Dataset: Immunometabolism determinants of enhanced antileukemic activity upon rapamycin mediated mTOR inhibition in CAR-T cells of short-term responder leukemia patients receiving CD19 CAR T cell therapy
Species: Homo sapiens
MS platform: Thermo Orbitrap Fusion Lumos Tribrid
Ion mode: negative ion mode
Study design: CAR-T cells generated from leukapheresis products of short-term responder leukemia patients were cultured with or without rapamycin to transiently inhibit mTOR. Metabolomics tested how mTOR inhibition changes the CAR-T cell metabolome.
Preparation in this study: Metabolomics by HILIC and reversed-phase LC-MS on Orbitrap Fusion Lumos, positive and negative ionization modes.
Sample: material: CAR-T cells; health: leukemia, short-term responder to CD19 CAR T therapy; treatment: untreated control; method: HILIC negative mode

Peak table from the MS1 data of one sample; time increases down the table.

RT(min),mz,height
0.07,282.958,6.8e4
0.07,213.186,6.8e4
0.07,124.122,6.7e4
0.07,283.246,6.6e4
0.07,346.056,6.5e4
0.07,236.953,6.2e4
0.07,283.250,6.2e4
0.07,71.014,5.9e4
0.07,195.906,5.7e4
0.07,309.205,5.1e4
0.07,204.924,5.1e4
0.07,206.022,4.8e4
0.07,283.279,4.8e4
0.07,159.986,4.7e4
0.07,208.984,4.5e4
0.07,312.299,4.2e4
0.08,257.947,2.7e5
0.08,160.936,2.7e5
0.08,243.917,2.3e5
0.08,202.906,7.8e4
0.08,170.007,6.4e4
0.08,242.966,6.0e4
0.08,164.021,5.7e4
0.08,231.944,5.4e4
0.08,243.899,4.2e4
0.08,162.914,4.1e4
0.09,161.914,3.9e5
0.09,259.865,4.3e4
0.10,216.854,2.2e5
0.10,256.846,1.0e5
0.10,85.030,7.7e4
0.10,378.154,7.0e4
0.10,88.015,6.1e4
0.11,238.913,6.0e4
0.11,217.854,5.2e4
0.11,97.931,4.4e4
0.12,121.029,5.0e5
0.12,116.932,2.0e5
0.12,158.946,6.7e4
0.12,158.947,6.7e4
0.12,116.935,6.5e4
0.12,94.972,6.3e4
0.12,117.933,5.3e4
0.13,72.993,3.8e5
0.13,372.972,1.5e5
0.13,92.975,1.5e5
0.13,88.004,1.3e5
0.13,240.970,1.1e5
0.13,212.911,6.7e4
0.13,345.943,5.1e4
0.14,178.973,3.1e5
0.14,201.026,2.1e5
0.14,196.895,1.3e5
0.14,299.006,1.0e5
0.14,235.974,6.7e4
0.14,138.971,4.6e4
0.14,116.936,4.2e4
0.15,181.947,1.6e5
0.15,117.019,1.6e5
0.15,219.978,5.4e4
0.15,236.992,4.3e4
0.16,232.975,2.4e5
0.16,174.947,1.6e5
0.16,146.046,6.7e4
0.17,254.961,1.2e5
0.17,299.958,6.0e4
0.18,95.025,1.1e5
0.18,303.952,6.4e4
0.18,198.983,6.0e4
0.19,243.931,1.4e5
0.19,245.944,9.8e4
0.19,305.082,8.5e4
0.19,154.991,6.3e4
0.19,217.960,6.8e4
0.19,124.002,6.3e4
0.19,120.057,5.9e4
0.20,116.924,1.1e5
0.20,314.928,8.4e4
0.20,215.960,7.0e4
0.20,112.981,7.0e4
0.21,160.937,1.3e5
0.21,265.929,9.6e4
0.21,288.010,7.9e4
0.21,150.002,4.4e4
0.23,268.942,9.7e4
0.23,88.988,9.6e4
0.23,114.921,6.5e4
0.25,113.994,2.1e5
0.28,213.056,6.8e4
0.30,89.021,1.0e5
0.30,116.035,5.0e4
0.30,90.028,4.8e4
0.31,98.025,2.0e5
0.31,158.936,1.8e5
0.31,110.025,5.2e4
0.31,161.046,4.5e4
0.32,112.982,7.9e4
0.32,234.921,5.0e4
0.32,288.024,4.5e4
0.33,88.015,8.0e4
0.34,133.014,6.8e4
0.34,114.921,5.2e4
0.34,286.888,4.4e4
0.35,113.994,1.9e5
0.36,115.040,3.9e5
0.37,287.979,2.4e5
0.37,111.020,1.3e5
0.37,125.036,4.5e4
0.37,407.188,4.4e4
0.39,88.015,7.7e4
0.40,116.932,1.4e5
0.41,122.025,7.9e4
0.42,114.020,1.5e5
0.42,114.920,7.4e4
0.42,158.946,7.4e4
0.42,233.924,4.7e4
0.42,341.196,4.3e4
0.44,186.114,5.7e4
0.45,93.009,3.8e5
0.45,410.162,4.3e4
0.46,141.895,9.2e4
0.46,174.954,5.1e4
0.46,103.013,4.6e4
0.47,112.990,1.5e5
0.47,143.035,4.5e4
0.48,158.947,7.8e4
0.48,173.082,5.6e4
0.49,264.940,6.6e4
0.49,292.891,5.3e4
0.49,310.902,4.3e4
0.50,287.979,2.6e5
0.50,375.179,2.0e5
0.50,156.001,1.2e5
0.50,112.981,8.3e4
0.50,99.020,4.2e4
0.51,113.994,2.0e5
0.51,171.078,1.6e5
0.52,112.990,1.2e5
0.52,136.991,1.1e5
0.52,139.015,8.7e4
0.53,288.029,4.2e4
0.54,94.981,4.6e5
0.54,182.985,1.2e5
0.54,115.026,6.6e4
0.55,116.925,1.1e5
0.55,112.982,1.0e5
0.55,166.015,5.3e4
0.56,113.994,1.9e5
0.57,139.897,1.7e5
0.57,116.934,1.4e5
0.57,173.004,9.6e4
0.57,405.268,4.9e4
0.58,232.925,2.9e5
0.58,256.961,1.5e5
0.58,356.172,1.0e5
0.58,288.976,6.0e4
0.58,287.964,4.4e4
0.59,206.155,9.9e4
0.59,221.031,7.3e4
0.59,114.921,6.4e4
0.60,185.962,5.0e4
0.60,376.183,4.3e4
0.60,327.987,4.1e4
0.62,116.932,1.4e5
0.62,112.990,1.1e5
0.62,158.946,8.9e4
0.62,182.998,4.2e4
0.63,172.098,4.4e4
0.63,317.161,4.3e4
0.63,144.045,4.1e4
0.65,285.888,2.0e5
0.65,113.994,1.8e5
0.65,329.153,8.0e4
0.65,142.944,4.6e4
0.65,126.056,4.5e4
0.67,196.994,1.9e5
0.69,109.041,4.9e4
0.69,341.179,4.5e4
0.70,114.920,5.6e4
0.71,145.087,5.0e4
0.72,114.990,6.5e4
0.72,298.247,5.1e4
0.72,229.108,4.6e4
0.72,127.077,4.2e4
0.72,290.969,3.3e5
0.72,323.961,9.8e4
0.72,351.135,8.2e4
0.72,242.995,7.8e4
0.72,328.168,7.5e4
0.72,337.311,4.6e4
0.73,83.025,1.2e5
0.73,452.411,4.5e4
0.73,172.106,4.4e4
0.73,246.984,4.2e4
0.74,94.981,4.9e5
0.74,296.981,7.1e4
0.74,325.166,4.3e4
0.74,271.192,4.1e4
0.75,116.933,1.3e5
0.75,131.071,7.1e4
0.75,485.000,5.8e4
0.76,387.156,1.3e5
0.76,112.990,1.2e5
0.76,313.239,5.6e4
0.77,152.035,6.2e4
0.77,264.951,5.2e4
0.78,105.961,8.6e4
0.78,317.089,6.2e4
0.78,288.024,5.1e4
0.78,213.077,4.2e4
0.78,417.211,4.1e4
0.80,116.924,1.2e5
0.80,112.982,1.1e5
0.80,98.949,8.0e4
0.81,114.920,5.5e4
0.83,158.931,7.7e4
0.84,285.117,1.9e5
0.84,428.208,1.2e5
0.84,489.278,1.2e5
0.84,116.925,1.1e5
0.84,158.933,8.6e4
0.84,227.129,6.2e4
0.84,327.164,4.2e4
0.85,441.203,4.9e5
0.85,112.989,1.3e5
0.85,461.210,8.7e4
0.85,305.216,5.8e4
0.85,185.046,4.8e4
0.85,292.946,4.5e4
0.85,317.139,4.4e4
0.86,263.940,4.2e5
0.86,283.068,3.3e5
0.86,283.119,7.4e4
0.86,239.067,6.8e4
0.86,291.970,5.0e4
0.86,278.185,4.4e4
0.86,255.087,4.1e4
0.87,249.023,4.9e5
0.87,182.998,4.2e4
0.87,287.114,4.1e4
0.88,113.989,3.0e5
0.88,116.933,1.3e5
0.88,112.990,1.2e5
0.88,297.280,4.9e4
0.89,113.994,1.8e5
0.89,120.020,5.4e4
0.89,307.155,4.8e4
0.89,244.976,4.4e4
0.89,97.931,4.3e4
0.90,121.030,4.9e5
0.90,116.933,1.3e5
0.90,236.096,6.8e4
0.90,258.864,6.4e4
0.90,286.888,4.9e4
0.90,238.072,4.1e4
0.91,298.130,4.0e5
0.91,349.242,1.3e5
0.91,387.156,7.1e4
0.92,321.210,3.4e5
0.92,421.227,2.6e5
0.92,351.221,1.2e5
0.92,162.982,6.6e4
0.92,283.192,6.0e4
0.92,335.226,5.7e4
0.92,341.270,4.3e4
0.92,307.195,1.3e5
0.92,158.931,7.2e4
0.92,169.051,4.7e4
0.92,136.967,4.3e4
0.93,187.007,4.9e5
0.93,337.205,2.0e5
0.93,295.175,7.3e4
0.93,114.921,6.8e4
0.94,279.163,3.7e5
0.94,172.991,1.5e5
0.94,323.189,1.1e5
0.94,261.150,5.3e4
0.94,283.283,4.4e4
0.95,168.989,6.3e4
0.96,235.065,1.1e5
0.96,381.231,1.1e5
0.96,112.981,8.7e4
0.96,159.103,4.9e4
0.98,353.200,2.0e5
0.98,655.552,1.1e5
0.98,288.019,1.1e5
0.98,160.911,1.1e5
0.98,683.584,9.4e4
0.98,202.958,5.1e4
0.98,664.309,4.8e4
0.99,150.009,4.8e5
0.99,288.013,2.4e5
0.99,91.957,2.1e5
0.99,113.994,2.0e5
0.99,92.965,1.8e5
0.99,180.957,1.7e5
0.99,703.553,1.4e5
0.99,209.031,1.1e5
0.99,669.296,1.1e5
0.99,183.004,5.9e4
0.99,109.968,5.8e4
0.99,213.113,5.2e4
0.99,124.040,5.1e4
0.99,237.150,4.8e4
0.99,273.978,4.6e4
1.00,75.962,4.6e5
1.00,167.020,3.2e5
1.00,94.001,9.9e4
1.00,239.071,9.7e4
1.00,215.015,9.1e4
1.00,168.037,7.4e4
1.00,269.139,5.0e4
1.00,94.995,4.9e4
1.00,77.259,4.1e5
1.00,341.966,3.2e5
1.00,77.369,3.1e5
1.00,112.988,2.7e5
1.00,681.297,2.0e5
1.00,239.074,1.8e5
1.00,209.085,1.1e5
1.00,409.311,8.0e4
1.00,699.578,7.0e4
1.00,222.077,7.0e4
1.00,173.828,6.8e4
1.00,112.040,6.2e4
1.00,315.145,4.5e4
1.00,213.186,4.5e4
1.00,278.176,4.4e4
1.00,133.051,4.2e4
1.01,225.062,3.5e5
1.01,287.979,2.7e5
1.01,281.070,1.5e5
1.01,353.216,1.2e5
1.01,729.589,1.2e5
1.01,459.327,1.1e5
1.01,239.024,1.0e5
1.01,445.085,8.6e4
1.01,223.045,7.9e4
1.01,273.134,7.2e4
1.01,226.145,6.3e4
1.01,621.179,5.6e4
1.01,144.992,4.2e4
1.02,167.045,1.3e5
1.02,503.127,1.0e5
1.02,521.083,9.0e4
1.02,112.990,8.2e4
1.02,120.017,7.7e4
1.02,226.108,6.7e4
1.02,209.155,5.9e4
1.02,278.987,5.5e4
1.02,293.195,4.3e4
1.03,637.174,4.2e5
1.03,443.248,2.8e5
1.03,387.097,1.7e5
1.03,226.007,1.3e5
1.03,227.004,1.2e5
1.03,271.963,1.1e5
1.03,267.055,9.1e4
1.03,432.954,9.0e4
1.03,341.073,7.5e4
1.03,333.156,5.2e4
1.04,357.014,2.6e5
1.04,315.058,2.6e5
1.04,265.075,2.5e5
1.04,311.975,2.0e5
1.04,76.970,2.0e5
1.04,282.995,1.5e5
1.04,292.192,1.2e5
1.04,375.025,1.2e5
1.04,317.072,1.1e5
1.04,301.006,1.1e5
1.04,100.926,9.7e4
1.04,753.227,8.6e4
1.04,179.071,8.1e4
1.04,259.118,8.0e4
1.04,201.026,6.3e4
1.05,646.615,3.8e5
1.05,447.134,3.7e5
1.05,711.307,3.1e5
1.05,92.022,2.9e5
1.05,277.144,2.9e5
1.05,447.384,2.8e5
1.05,249.150,2.5e5
1.05,183.012,2.3e5
1.05,648.630,2.2e5
1.05,680.620,2.2e5
1.05,282.098,2.1e5
1.05,154.947,2.0e5
1.05,321.063,1.9e5
1.05,417.211,1.7e5
1.05,724.339,1.7e5
1.05,689.621,1.4e5
1.05,651.286,1.4e5
1.05,290.176,1.3e5
1.05,173.957,1.2e5
1.05,94.998,7.3e4
1.05,678.606,6.9e4
1.05,151.040,5.9e4
1.06,369.051,5.0e5
1.06,211.134,2.7e5
